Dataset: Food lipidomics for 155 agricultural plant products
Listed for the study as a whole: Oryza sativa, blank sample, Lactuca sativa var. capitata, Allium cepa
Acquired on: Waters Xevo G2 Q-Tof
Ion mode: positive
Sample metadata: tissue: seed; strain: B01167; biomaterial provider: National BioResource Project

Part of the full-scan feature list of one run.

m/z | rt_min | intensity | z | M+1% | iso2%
201.109 | 1.76 | 8.3e2 | - | - | -
309.162 | 1.76 | 7.4e2 | - | - | -
193.145 | 1.76 | 6.8e2 | - | - | -
181.125 | 1.76 | 6.2e2 | - | - | -
188.959 | 1.77 | 1.3e3 | - | - | -
213.149 | 1.77 | 1.1e3 | - | - | -
185.083 | 1.77 | 7.3e2 | - | - | -
199.173 | 1.77 | 6.5e2 | - | - | -
139.052 | 1.77 | 6.3e2 | - | - | -
217.108 | 1.77 | 6.1e2 | - | - | -
237.153 | 1.77 | 5.6e2 | - | - | -
622.370 | 1.79 | 1.1e3 | - | - | -
171.137 | 1.79 | 9.1e2 | - | - | -
289.231 | 1.79 | 8.3e2 | - | - | -
119.090 | 1.79 | 8.2e2 | - | - | -
274.164 | 1.79 | 6.6e2 | - | - | -
255.194 | 1.79 | 5.8e2 | - | - | -
171.148 | 1.80 | 1.3e3 | - | - | -
289.237 | 1.80 | 1.2e3 | - | - | -
227.200 | 1.80 | 1.0e3 | - | - | -
211.095 | 1.80 | 9.8e2 | - | - | -
342.337 | 1.80 | 9.5e2 | - | - | -
319.228 | 1.80 | 8.0e2 | - | - | -
309.279 | 1.80 | 5.8e2 | - | - | -
267.146 | 1.80 | 9.4e2 | - | - | -
209.117 | 1.81 | 1.2e3 | - | - | -
227.096 | 1.81 | 7.3e2 | - | - | -
438.382 | 1.81 | 6.2e2 | - | - | -
283.258 | 1.81 | 6.0e2 | - | - | -
344.256 | 1.81 | 6.5e2 | - | - | -
251.161 | 1.81 | 6.2e2 | - | - | -
271.186 | 1.81 | 5.7e2 | - | - | -
211.132 | 1.83 | 2.3e3 | - | - | -
213.110 | 1.83 | 1.4e3 | - | - | -
244.153 | 1.83 | 1.0e3 | - | - | -
245.142 | 1.83 | 8.1e2 | - | - | -
283.154 | 1.83 | 7.4e2 | - | - | -
269.141 | 1.83 | 7.1e2 | - | - | -
255.231 | 1.83 | 1.2e3 | - | - | -
627.339 | 1.83 | 1.1e3 | - | - | -
